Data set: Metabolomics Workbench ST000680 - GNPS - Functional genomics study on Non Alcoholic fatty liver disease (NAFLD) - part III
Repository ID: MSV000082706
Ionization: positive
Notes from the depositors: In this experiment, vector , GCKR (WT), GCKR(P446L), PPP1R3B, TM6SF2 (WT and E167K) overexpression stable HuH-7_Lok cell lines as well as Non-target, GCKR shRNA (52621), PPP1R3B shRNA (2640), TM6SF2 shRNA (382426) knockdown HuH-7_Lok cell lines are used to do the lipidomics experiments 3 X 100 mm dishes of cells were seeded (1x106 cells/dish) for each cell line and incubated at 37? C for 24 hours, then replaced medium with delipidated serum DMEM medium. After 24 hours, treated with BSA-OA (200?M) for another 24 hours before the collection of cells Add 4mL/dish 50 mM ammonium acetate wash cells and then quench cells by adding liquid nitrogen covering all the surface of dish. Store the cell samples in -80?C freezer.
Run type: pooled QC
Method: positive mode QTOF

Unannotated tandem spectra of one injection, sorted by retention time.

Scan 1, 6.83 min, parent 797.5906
146.9823 | 1
184.0726 | 6
185.0739 | 1
592.5359 | 2
613.5147 | 1
614.5179 | 3
625.5261 | 2
628.5312 | 4
654.5446 | 2
655.5553 | 2
656.5576 | 5
738.5148 | 7
749.5158 | 3
760.5886 | 1
786.6002 | 22
787.5954 | 1
797.5854 | 100

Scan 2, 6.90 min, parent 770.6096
339.2887 | 4
340.2920 | 5
341.2996 | 4
627.5353 | 11
628.5390 | 18
629.5412 | 100

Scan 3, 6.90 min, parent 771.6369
184.0729 | 5
340.2933 | 4
341.2978 | 4
342.3040 | 3
628.5381 | 22
629.5430 | 24
630.5449 | 100

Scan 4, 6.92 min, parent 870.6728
184.0723 | 10
812.6167 | 100
870.6691 | 19

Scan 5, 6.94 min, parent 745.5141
184.0735 | 4
265.2533 | 3
266.2566 | 2
603.5366 | 27
604.5388 | 100

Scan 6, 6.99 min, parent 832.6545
184.0727 | 12
691.5646 | 4
774.6015 | 100

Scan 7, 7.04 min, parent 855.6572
184.0752 | 8
341.3051 | 5
627.5326 | 78
630.5566 | 5
631.5397 | 2
631.5646 | 6
656.5706 | 3
672.5099 | 2
752.4682 | 6
756.5471 | 4
768.5535 | 62
794.5653 | 2
795.4869 | 14
795.5183 | 11
796.6004 | 3
797.6254 | 47
838.5433 | 5
855.6545 | 100

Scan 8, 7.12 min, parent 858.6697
184.0734 | 14
630.5482 | 3
675.5319 | 6
771.5751 | 3
799.5269 | 3
799.5622 | 2
800.6113 | 100
839.6244 | 2
858.6774 | 60

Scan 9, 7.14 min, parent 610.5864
59.0626 | 13
285.2426 | 2
309.2477 | 2
310.2495 | 4
311.2600 | 16
312.2627 | 30
313.2636 | 20
337.2716 | 10
338.2755 | 17
339.2841 | 22
340.2941 | 6
341.2976 | 3
501.4637 | 2
574.4995 | 4
575.4949 | 83
592.5467 | 3
593.5013 | 11
593.5234 | 4
610.5854 | 100

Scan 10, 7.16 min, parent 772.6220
184.0729 | 14
629.5516 | 9
630.5519 | 17
631.5586 | 100

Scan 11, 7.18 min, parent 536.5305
122.1073 | 1
207.0253 | 1
252.2704 | 3
253.2679 | 1
254.2773 | 1
264.2675 | 16
265.2736 | 26
266.2754 | 13
270.2811 | 1
271.2891 | 1
281.0501 | 3
282.2776 | 2
283.2794 | 3
284.2763 | 2
284.2921 | 1
326.9789 | 2
503.1008 | 2
505.5369 | 1
506.5164 | 1
518.5105 | 1
518.5308 | 8
536.5327 | 100

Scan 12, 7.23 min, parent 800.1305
146.9818 | 2
184.0721 | 30
339.2901 | 9
504.3557 | 2
603.5334 | 12
605.5574 | 4
621.5363 | 3
627.5338 | 8
628.5365 | 6
751.5295 | 14
752.5332 | 12
788.6178 | 100
789.6151 | 99
790.6232 | 4

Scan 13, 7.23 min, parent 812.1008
124.9992 | 2
184.0729 | 100
628.5410 | 2
752.5317 | 2
810.0288 | 3

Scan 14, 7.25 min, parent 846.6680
184.0727 | 10
705.5822 | 7
788.6197 | 100
846.6688 | 23

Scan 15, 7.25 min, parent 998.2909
207.0334 | 1
221.0848 | 1
223.0633 | 1
267.0010 | 2
281.0522 | 5
297.0831 | 2
341.0194 | 6
355.0697 | 17
371.1041 | 17
415.0442 | 1
429.0883 | 13
445.1213 | 12
503.1089 | 7
519.1426 | 1
579.5389 | 1
720.5568 | 1
725.1708 | 1
741.2050 | 1
963.2538 | 13
998.2924 | 100

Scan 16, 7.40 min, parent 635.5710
135.1169 | 2
243.2110 | 3
261.2224 | 4
262.2239 | 5
271.2426 | 3
272.2462 | 2
289.2538 | 4
290.2594 | 4
311.2578 | 38
312.2617 | 32
335.2565 | 7
336.2596 | 8
337.2742 | 24
338.2787 | 26
339.2885 | 24
340.2939 | 28
363.2901 | 10
364.2932 | 10
366.3098 | 4
599.5031 | 2
600.5097 | 100
618.5182 | 62

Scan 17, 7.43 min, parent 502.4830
283.2632 | 100
345.3011 | 19
359.2021 | 3
485.4612 | 27
502.4835 | 18

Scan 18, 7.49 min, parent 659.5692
145.0999 | 2
227.1805 | 4
240.2418 | 2
293.2275 | 7
294.2306 | 7
311.2370 | 11
312.2420 | 14
313.2753 | 100
314.2780 | 88
385.2746 | 15
386.2759 | 19
624.5066 | 43
642.5129 | 48

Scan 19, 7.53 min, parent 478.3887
87.8640 | 3
88.1124 | 100
396.4215 | 11
396.4399 | 4
478.3936 | 78

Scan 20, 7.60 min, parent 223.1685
57.0729 | 21
67.0544 | 2
102.9706 | 8
113.1119 | 6
123.0827 | 20
125.0966 | 23
149.0249 | 100
167.1036 | 7
167.1154 | 10
177.0587 | 19
207.0427 | 22
223.1698 | 89

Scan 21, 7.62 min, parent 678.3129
184.0775 | 37
291.2301 | 20
335.2556 | 7
341.3015 | 22
535.3347 | 18
563.5162 | 19
580.5378 | 29
601.5091 | 29
607.4169 | 19
643.5346 | 40
661.4357 | 46
661.4725 | 100

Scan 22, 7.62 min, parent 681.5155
439.2050 | 4
440.2086 | 7
495.2673 | 12
496.2707 | 19
551.3292 | 11
552.3328 | 28
607.3931 | 9
608.3955 | 47
663.4557 | 5
664.4581 | 100

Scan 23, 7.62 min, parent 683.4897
496.2717 | 3
497.2703 | 9
498.2778 | 8
553.3354 | 7
554.3384 | 14
609.3995 | 9
610.4006 | 25
665.4586 | 7
666.4650 | 100
683.4885 | 18

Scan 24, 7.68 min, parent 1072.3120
207.0347 | 1
221.0843 | 1
223.0674 | 1
267.0013 | 2
281.0511 | 5
297.0798 | 1
341.0162 | 5
355.0672 | 17
371.1009 | 15
415.0381 | 1
429.0893 | 11
445.1222 | 10
503.1128 | 5
519.1359 | 1
577.1301 | 1
593.1481 | 1
663.4572 | 1
664.4579 | 1
665.4816 | 1
667.1742 | 1
799.1819 | 1
1021.2469 | 1
1037.2635 | 11
1037.3176 | 2
1072.3115 | 100

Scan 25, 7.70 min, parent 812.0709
125.0007 | 7
146.9799 | 5
184.0728 | 100
185.0822 | 6
341.3011 | 5
606.5430 | 12
607.6011 | 4
613.6068 | 4
627.5291 | 20
627.5833 | 20
628.5227 | 11
628.5525 | 9
628.5994 | 44
629.5448 | 12
630.6014 | 7
631.6232 | 26
648.6347 | 13
649.6235 | 45
670.5862 | 9
670.6244 | 9
751.5936 | 9
752.5265 | 20
752.5908 | 70
753.5126 | 6
753.5394 | 19
776.5908 | 5
787.6603 | 19
787.6930 | 5
788.6110 | 8
788.6855 | 16
809.6378 | 8
809.6732 | 20

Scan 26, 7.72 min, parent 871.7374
184.0727 | 14
813.6848 | 100
871.7302 | 20

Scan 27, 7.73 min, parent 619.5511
313.2733 | 3
337.2735 | 7
339.2899 | 25
365.3068 | 4
509.4752 | 4
527.4821 | 14
545.4927 | 6
601.5212 | 100

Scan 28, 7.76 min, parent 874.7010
184.0728 | 10
575.5036 | 3
733.6155 | 5
816.6508 | 100
874.6969 | 38

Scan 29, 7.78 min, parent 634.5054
89.0612 | 10
133.0834 | 10
133.0952 | 4
177.1129 | 5
185.1414 | 5
203.1814 | 7
221.1525 | 4
243.2099 | 11
261.2233 | 5
262.2440 | 7
269.2187 | 4
269.2376 | 16
287.2401 | 11
289.2518 | 16
291.2271 | 7
309.2729 | 10
311.2569 | 37
313.2773 | 61
335.2468 | 3
335.2687 | 5
335.3010 | 3
339.2845 | 12
339.2988 | 24
361.2691 | 8
361.2924 | 3
363.2843 | 5
365.3051 | 10
589.5372 | 6
599.5059 | 100
599.5495 | 8
616.5889 | 9
616.5995 | 4
616.6303 | 6
617.4185 | 41
617.5175 | 60
632.5474 | 9

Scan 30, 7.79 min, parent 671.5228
71.0873 | 5
88.1178 | 8
149.0256 | 58
186.1366 | 12
264.2684 | 19
265.2513 | 9
283.2788 | 5
287.2252 | 19
310.2847 | 20
314.2642 | 15
314.2829 | 10
340.2764 | 37
341.2892 | 21
389.2753 | 100
389.2934 | 17
393.2775 | 6
393.3167 | 17
426.3376 | 6
524.4623 | 7
529.4682 | 7
541.3805 | 13
541.4019 | 20
552.5010 | 27
636.5134 | 7
653.5365 | 7
653.6148 | 98

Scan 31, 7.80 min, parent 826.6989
184.0732 | 26
264.2713 | 13
282.2801 | 2
616.6111 | 7
628.6078 | 32
630.6163 | 3
643.5694 | 5
646.6104 | 43
657.5988 | 3
664.6283 | 4
684.5992 | 3
685.6077 | 26
767.4861 | 4
767.5270 | 6
767.5626 | 6
808.6707 | 100
816.6283 | 2
824.0413 | 3

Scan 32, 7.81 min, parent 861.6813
633.5939 | 1
676.6212 | 1
678.6166 | 11
802.6146 | 18
803.6259 | 1
803.6824 | 1
861.6843 | 100

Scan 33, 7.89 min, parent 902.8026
184.0726 | 3
603.5352 | 75
815.7051 | 10
844.6735 | 17
885.7890 | 3
902.8149 | 100

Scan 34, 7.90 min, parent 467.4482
71.0890 | 2
95.0873 | 2
121.1015 | 4
135.1135 | 4
149.1368 | 3
247.2383 | 11
265.2553 | 48
309.2791 | 100
327.2877 | 48
467.4480 | 86

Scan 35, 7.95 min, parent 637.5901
205.1965 | 3
243.2115 | 2
244.2142 | 2
261.2199 | 4
262.2257 | 3
271.2426 | 7
272.2440 | 6
289.2534 | 12
290.2562 | 12
313.2742 | 55
314.2781 | 66
335.2592 | 5
336.2620 | 4
337.2769 | 2
338.2766 | 3
339.2925 | 5
340.2933 | 7
341.3062 | 23
342.3100 | 25
363.2886 | 11
364.2935 | 15
368.3235 | 2
601.5246 | 3
602.5243 | 100
620.5336 | 35

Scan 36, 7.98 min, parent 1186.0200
591.4952 | 39
617.5125 | 100
1186.0273 | 39

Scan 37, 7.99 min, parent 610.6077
270.2374 | 3
309.2288 | 2
311.2593 | 38
313.2759 | 21
337.2697 | 6
339.2884 | 60
341.3050 | 18
575.5035 | 100
577.5256 | 9
592.5836 | 3
593.5203 | 5

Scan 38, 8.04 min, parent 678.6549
59.0637 | 8
184.0687 | 2
184.0806 | 1
197.0804 | 3
198.0847 | 2
291.2301 | 1
299.2720 | 1
304.2861 | 1
317.2498 | 1
337.2628 | 1
339.2746 | 1
340.2964 | 3
378.2990 | 1
378.3178 | 2
379.2932 | 2
379.3283 | 1
409.3378 | 1
485.3583 | 1
563.5144 | 1
580.5503 | 2
602.5704 | 1
602.5948 | 2
618.5570 | 1
620.6035 | 1
620.6158 | 1
642.6396 | 1
643.4963 | 2
643.5389 | 6
643.5648 | 5
660.6215 | 2
661.4641 | 6
661.4985 | 1
661.5118 | 1
661.5636 | 5
661.5872 | 2
678.6523 | 100

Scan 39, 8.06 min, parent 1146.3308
207.0301 | 1
221.0833 | 1
266.9964 | 1
281.0526 | 3
297.0784 | 1
341.0176 | 5
355.0708 | 15
369.1171 | 1
371.0999 | 13
415.0351 | 1
429.0872 | 13
445.1179 | 9
503.1073 | 4
503.1411 | 1
519.1357 | 1
519.1601 | 1
577.1024 | 1
577.1323 | 1
741.1984 | 1
1095.2466 | 1
1111.2913 | 11
1146.3275 | 100

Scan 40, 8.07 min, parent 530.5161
311.2941 | 100
373.3306 | 18
513.4914 | 31
530.5109 | 15
